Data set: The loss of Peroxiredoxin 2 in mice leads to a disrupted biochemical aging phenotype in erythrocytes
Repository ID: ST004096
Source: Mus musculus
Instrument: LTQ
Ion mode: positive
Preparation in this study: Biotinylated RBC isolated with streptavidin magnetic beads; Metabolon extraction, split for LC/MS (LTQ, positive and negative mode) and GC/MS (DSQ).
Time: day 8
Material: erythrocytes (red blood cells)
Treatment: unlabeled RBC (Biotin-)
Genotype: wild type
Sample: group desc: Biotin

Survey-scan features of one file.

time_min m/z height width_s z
6.47 527.1 9.2e3 4 -
6.48 194.0 6.1e4 36 -
6.48 127.2 3.2e4 24 -
6.48 361.9 7.5e3 4 -
6.49 145.1 2.8e4 28 -
6.49 138.2 1.9e4 26 -
6.49 106.2 1.1e4 18 -
6.50 139.1 2.3e4 43 -
6.50 133.1 1.9e4 32 -
6.50 390.4 1.7e4 3 -
6.50 496.9 7.8e3 3 1
6.51 363.7 1.2e4 4 -
6.51 277.1 8.3e3 4 -
6.51 406.3 8.1e3 5 -
6.52 117.1 1.5e4 27 -
6.52 806.5 7.7e3 3 1
6.55 298.1 1.4e4 6 -
6.55 408.2 7.5e3 6 -
6.57 374.5 8.9e3 4 -
6.59 153.1 3.0e4 44 -
6.59 336.2 1.1e4 3 -
6.59 115.2 2.7e4 27 -
6.59 143.1 2.4e4 38 -
6.59 104.2 2.1e4 20 -
6.59 131.1 2.1e4 29 -
6.59 144.2 1.8e4 26 -
6.59 156.2 1.6e4 19 -
6.59 113.2 1.4e4 21 -
6.59 126.2 1.2e4 2 -
6.59 120.2 1.1e4 20 -
6.59 122.2 9.9e3 25 -
6.62 408.8 7.8e3 5 -
6.62 805.0 9.0e3 4 -
6.64 411.0 1.9e4 2 -
6.65 329.2 9.6e3 6 -
6.70 606.9 1.1e4 17 -
6.72 411.0 1.4e4 3 -
6.89 312.3 8.2e3 4 -
7.12 394.4 3.1e4 5 -
7.45 336.6 7.4e3 3 -
